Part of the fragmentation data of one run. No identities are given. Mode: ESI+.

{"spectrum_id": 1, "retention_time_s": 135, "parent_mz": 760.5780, "ms2": [[177.112, 35], [503.308, 181], [547.333, 114], [553.253, 66], [699.522, 23], [716.553, 999], [760.578, 929]]}

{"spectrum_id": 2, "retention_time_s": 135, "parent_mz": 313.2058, "ms2": [[91.056, 42], [149.024, 134], [205.084, 22], [217.018, 999], [217.105, 27], [295.195, 117], [313.207, 139]]}

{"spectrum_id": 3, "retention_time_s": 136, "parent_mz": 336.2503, "ms2": [[217.018, 83], [268.263, 999], [295.196, 281], [313.142, 26], [313.205, 373], [314.269, 232], [331.216, 46], [336.251, 208]]}

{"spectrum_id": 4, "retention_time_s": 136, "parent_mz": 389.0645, "ms2": [[116.969, 112], [195.037, 999], [268.265, 76], [313.206, 86], [336.252, 33], [371.055, 189], [389.065, 49]]}

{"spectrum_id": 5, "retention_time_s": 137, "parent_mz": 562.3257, "ms2": [[341.306, 112], [487.280, 398], [503.256, 59], [546.352, 999], [562.327, 268]]}

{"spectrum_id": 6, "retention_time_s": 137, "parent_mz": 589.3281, "ms2": [[59.063, 130], [201.044, 27], [219.054, 21], [341.306, 19], [395.074, 88], [487.279, 93], [503.253, 46], [506.297, 7], [507.204, 5], [529.183, 7], [531.273, 8], [546.353, 265], [562.237, 8], [562.324, 217], [562.419, 10], [587.470, 13], [589.327, 999]]}

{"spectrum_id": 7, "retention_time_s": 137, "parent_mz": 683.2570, "ms2": [[232.982, 22], [324.906, 43], [342.917, 56], [360.930, 31], [395.072, 87], [427.010, 448], [445.021, 570], [487.281, 41], [503.254, 29], [546.352, 114], [562.326, 113], [589.326, 999], [589.430, 227], [683.252, 873]]}

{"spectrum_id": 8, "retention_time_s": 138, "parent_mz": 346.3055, "ms2": [[58.068, 109], [141.001, 7], [141.104, 7], [142.976, 11], [146.873, 7], [151.096, 30], [156.007, 8], [157.097, 15], [170.029, 8], [171.001, 8], [171.012, 16], [172.987, 22], [185.090, 8], [194.022, 13], [235.149, 19], [268.297, 191], [269.007, 51], [270.310, 20], [284.017, 36], [287.015, 21], [302.029, 76], [311.015, 11], [328.252, 11], [333.238, 82], [333.280, 11], [346.306, 999]]}

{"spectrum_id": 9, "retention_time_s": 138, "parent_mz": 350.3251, "ms2": [[89.061, 160], [133.087, 34], [151.096, 999], [268.302, 44], [285.998, 23], [302.031, 46], [333.301, 189], [346.018, 90], [346.306, 403], [350.325, 92]]}

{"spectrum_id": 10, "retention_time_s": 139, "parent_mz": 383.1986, "ms2": [[83.050, 29], [119.086, 75], [147.081, 28], [147.116, 43], [195.044, 26], [211.049, 33], [245.225, 67], [263.240, 101], [295.194, 38], [301.210, 41], [313.205, 136], [323.177, 22], [327.133, 23], [331.219, 26], [333.304, 85], [337.271, 63], [346.023, 28], [346.309, 120], [350.306, 81], [350.326, 36], [355.218, 41], [355.283, 999], [383.199, 721]]}

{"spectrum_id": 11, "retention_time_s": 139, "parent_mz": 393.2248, "ms2": [[147.115, 22], [149.022, 135], [199.127, 44], [211.052, 50], [215.080, 23], [245.233, 48], [263.234, 84], [268.305, 27], [283.149, 30], [301.211, 50], [311.175, 25], [313.206, 134], [323.173, 33], [327.140, 22], [333.298, 64], [333.310, 26], [346.020, 35], [346.305, 83], [350.305, 100], [355.282, 584], [383.153, 37], [383.198, 999], [383.246, 30], [383.279, 28], [383.330, 124]]}

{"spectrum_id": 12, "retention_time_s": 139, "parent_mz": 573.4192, "ms2": [[195.036, 26], [327.078, 146], [355.284, 59], [369.126, 90], [369.303, 43], [383.202, 95], [383.329, 23], [411.175, 115], [428.375, 999], [573.416, 88]]}

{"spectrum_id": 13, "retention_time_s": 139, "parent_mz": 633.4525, "ms2": [[195.037, 41], [327.076, 100], [355.281, 49], [369.126, 73], [383.205, 97], [383.346, 21], [411.174, 147], [428.373, 999], [498.154, 45], [514.304, 31], [571.184, 66], [573.146, 29], [573.376, 81], [573.418, 154], [573.456, 21], [616.178, 188], [633.458, 999]]}

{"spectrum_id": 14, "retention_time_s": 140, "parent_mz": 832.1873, "ms2": [[428.377, 17], [459.280, 107], [521.145, 36], [594.170, 37], [614.181, 36], [626.155, 16], [633.181, 13], [633.457, 68], [638.162, 58], [650.439, 46], [656.170, 148], [672.242, 19], [672.423, 12], [672.527, 541], [832.189, 999]]}

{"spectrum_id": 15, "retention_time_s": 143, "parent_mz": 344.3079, "ms2": [[58.069, 51], [268.300, 127], [270.318, 17], [310.309, 59], [326.344, 64], [326.381, 250], [328.322, 738], [328.387, 26], [344.309, 999]]}

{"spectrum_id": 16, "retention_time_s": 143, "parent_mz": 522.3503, "ms2": [[184.073, 32], [268.300, 33], [310.309, 27], [326.381, 40], [328.322, 999], [341.307, 97], [344.308, 237], [482.322, 22], [522.355, 233]]}

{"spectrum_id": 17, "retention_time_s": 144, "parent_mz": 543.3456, "ms2": [[104.108, 78], [184.073, 67], [185.078, 40], [186.078, 44], [328.322, 66], [341.305, 40], [459.221, 24], [477.230, 28], [506.293, 39], [506.362, 169], [509.372, 94], [522.351, 35], [527.381, 999], [543.343, 132]]}

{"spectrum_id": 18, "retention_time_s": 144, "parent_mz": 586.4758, "ms2": [[177.111, 23], [184.075, 52], [283.178, 24], [371.230, 348], [372.232, 34], [373.235, 69], [488.294, 25], [508.360, 20], [525.380, 72], [526.379, 403], [528.384, 52], [543.344, 62], [546.352, 39], [550.390, 30], [567.450, 50], [584.473, 999], [586.484, 319]]}

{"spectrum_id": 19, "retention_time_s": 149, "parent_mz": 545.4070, "ms2": [[184.073, 10], [327.202, 138], [523.423, 45], [540.447, 450], [545.403, 999]]}

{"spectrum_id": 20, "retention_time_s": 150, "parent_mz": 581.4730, "ms2": [[478.235, 39], [482.325, 31], [521.267, 121], [540.448, 49], [545.344, 58], [545.404, 999], [581.472, 198]]}

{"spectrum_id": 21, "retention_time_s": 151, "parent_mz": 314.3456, "ms2": [[58.068, 25], [149.023, 46], [150.026, 47], [163.077, 54], [256.124, 38], [256.178, 22], [256.199, 26], [256.230, 21], [256.262, 999], [268.260, 55], [268.299, 215], [270.315, 113], [279.230, 25], [284.329, 35], [286.310, 67], [297.275, 33], [314.342, 911]]}

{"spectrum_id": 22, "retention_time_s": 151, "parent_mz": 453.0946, "ms2": [[89.060, 89], [133.085, 74], [134.089, 40], [151.096, 47], [177.111, 70], [178.114, 22], [195.121, 39], [217.018, 116], [239.148, 999], [240.151, 693], [256.262, 149], [259.064, 350], [268.299, 81], [270.317, 39], [297.277, 29], [314.300, 33], [314.341, 424], [435.371, 53], [436.373, 383], [453.093, 79]]}

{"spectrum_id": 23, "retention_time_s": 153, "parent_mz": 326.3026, "ms2": [[62.062, 88], [270.315, 132], [308.295, 89], [309.226, 31], [309.281, 88], [326.306, 999]]}

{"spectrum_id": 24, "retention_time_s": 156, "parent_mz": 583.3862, "ms2": [[163.111, 22], [184.074, 48], [195.036, 313], [203.142, 22], [219.175, 999], [371.054, 195], [389.066, 87], [457.349, 80], [513.295, 151], [525.377, 31], [532.381, 81], [550.387, 954], [565.088, 32], [572.368, 265], [583.385, 486]]}

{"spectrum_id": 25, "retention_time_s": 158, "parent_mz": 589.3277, "ms2": [[59.063, 419], [177.108, 29], [195.122, 283], [201.044, 55], [219.056, 32], [367.320, 141], [379.176, 21], [391.306, 14], [391.342, 485], [395.072, 169], [408.368, 213], [408.410, 11], [467.199, 15], [490.335, 57], [491.279, 14], [508.340, 244], [508.388, 17], [531.264, 22], [589.324, 999]]}

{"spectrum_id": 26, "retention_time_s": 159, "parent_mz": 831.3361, "ms2": [[195.036, 866], [659.289, 21], [736.412, 225], [831.336, 999]]}

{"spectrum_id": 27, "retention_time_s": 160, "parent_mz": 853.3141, "ms2": [[195.036, 158], [217.018, 298], [617.176, 23], [659.288, 510], [831.336, 383], [853.317, 999]]}

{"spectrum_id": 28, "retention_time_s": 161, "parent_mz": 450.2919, "ms2": [[175.045, 57], [195.036, 326], [256.264, 851], [311.011, 22], [313.272, 35], [353.267, 999], [412.023, 24], [413.285, 119], [413.324, 644], [450.290, 48]]}

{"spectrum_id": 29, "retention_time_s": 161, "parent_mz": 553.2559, "ms2": [[184.073, 231], [256.261, 28], [353.265, 18], [355.322, 17], [397.202, 22], [413.329, 39], [419.182, 31], [520.377, 75], [531.275, 240], [531.385, 18], [538.387, 785], [553.256, 999]]}

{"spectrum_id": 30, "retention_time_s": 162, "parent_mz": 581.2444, "ms2": [[184.073, 28], [337.025, 52], [353.265, 23], [393.085, 43], [419.183, 40], [469.119, 30], [520.381, 41], [525.182, 143], [531.276, 93], [538.386, 395], [553.256, 999], [581.244, 750]]}

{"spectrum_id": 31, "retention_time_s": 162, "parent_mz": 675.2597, "ms2": [[268.125, 15], [337.026, 71], [393.086, 52], [419.184, 24], [469.116, 51], [520.386, 20], [525.180, 194], [528.296, 17], [531.272, 71], [538.353, 23], [538.390, 179], [545.312, 18], [546.316, 25], [553.254, 525], [581.241, 695], [602.383, 15], [615.185, 54], [617.179, 32], [658.442, 16], [673.132, 15], [675.260, 999]]}

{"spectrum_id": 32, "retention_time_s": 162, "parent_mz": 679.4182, "ms2": [[239.237, 59], [240.240, 44], [267.124, 22], [313.274, 192], [314.278, 211], [331.285, 368], [332.287, 354], [337.023, 30], [348.312, 192], [349.314, 189], [469.113, 29], [525.183, 111], [531.275, 40], [531.293, 32], [538.384, 124], [546.315, 23], [553.256, 296], [581.243, 400], [581.368, 23], [615.189, 69], [616.174, 30], [617.181, 124], [619.181, 34], [637.311, 29], [638.306, 86], [675.134, 21], [675.262, 999], [675.464, 79], [675.553, 40], [679.419, 881]]}

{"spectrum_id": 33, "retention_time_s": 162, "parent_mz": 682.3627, "ms2": [[239.237, 49], [240.236, 24], [313.274, 285], [314.278, 237], [331.285, 279], [332.289, 261], [348.310, 111], [349.314, 133], [469.123, 27], [525.178, 82], [531.293, 21], [538.387, 68], [546.315, 27], [553.257, 166], [581.240, 286], [582.247, 29], [614.172, 22], [615.190, 25], [617.181, 56], [619.181, 71], [622.196, 37], [637.305, 90], [638.315, 85], [675.261, 478], [675.456, 31], [679.419, 999], [682.362, 540]]}

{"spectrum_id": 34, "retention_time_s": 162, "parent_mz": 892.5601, "ms2": [[256.264, 999], [313.271, 81], [314.281, 83], [331.284, 127], [332.285, 107], [348.310, 53], [349.313, 24], [525.182, 39], [538.388, 41], [553.256, 37], [581.242, 138], [582.251, 28], [617.174, 33], [619.180, 55], [637.298, 55], [638.311, 43], [675.260, 262], [675.475, 36], [679.418, 529], [682.258, 21], [682.367, 410], [682.413, 35], [892.564, 520]]}

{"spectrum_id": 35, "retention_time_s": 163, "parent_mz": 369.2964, "ms2": [[247.244, 31], [257.267, 999], [265.255, 38], [282.277, 213], [295.193, 34], [313.206, 26], [369.296, 918]]}

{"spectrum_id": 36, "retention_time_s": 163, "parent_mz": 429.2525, "ms2": [[257.268, 164], [282.280, 31], [295.196, 599], [313.206, 545], [331.217, 46], [369.233, 214], [369.298, 333], [371.057, 17], [411.348, 23], [429.252, 999]]}

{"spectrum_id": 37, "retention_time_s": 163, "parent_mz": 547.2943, "ms2": [[217.018, 953], [257.265, 51], [295.194, 348], [313.206, 999], [327.222, 22], [331.215, 198], [353.268, 65], [369.235, 126], [369.296, 184], [411.344, 27], [429.253, 841], [547.294, 133]]}

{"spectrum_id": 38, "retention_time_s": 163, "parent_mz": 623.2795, "ms2": [[195.034, 21], [217.017, 999], [232.983, 69], [250.991, 42], [269.005, 42], [295.194, 94], [311.009, 38], [313.205, 475], [325.030, 85], [327.234, 24], [331.216, 73], [353.270, 88], [369.231, 93], [369.297, 110], [429.253, 492], [429.319, 24], [429.365, 22], [445.037, 22], [487.040, 20], [488.284, 66], [489.219, 303], [547.298, 173], [547.336, 28], [547.360, 48], [563.260, 519], [623.279, 303]]}

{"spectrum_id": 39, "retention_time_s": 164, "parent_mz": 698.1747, "ms2": [[344.310, 62], [346.307, 43], [442.286, 23], [554.252, 117], [556.250, 60], [582.246, 53], [637.307, 33], [638.161, 48], [638.310, 221], [656.169, 104], [664.223, 31], [666.219, 999], [698.179, 75]]}

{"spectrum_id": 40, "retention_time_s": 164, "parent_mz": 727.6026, "ms2": [[59.063, 155], [344.307, 15], [393.087, 18], [498.151, 14], [521.136, 90], [525.178, 21], [526.186, 68], [533.290, 18], [552.248, 14], [554.254, 53], [556.258, 31], [579.151, 15], [581.247, 72], [582.248, 188], [594.171, 72], [612.184, 26], [626.156, 33], [637.314, 71], [638.173, 22], [638.310, 570], [656.170, 477], [657.275, 19], [664.228, 16], [666.217, 687], [698.182, 190], [698.374, 53], [727.599, 999]]}

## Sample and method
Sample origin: Mus musculus
Sample: treatment: control diet (maternal); material: plasma; time: 10.4 months of age; method: QTOF positive mode
Data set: Metabolomics Workbench ST000779 - GNPS - Lipidomics pilot project for mice exposure to bisphenol A and high fat diets
Accession: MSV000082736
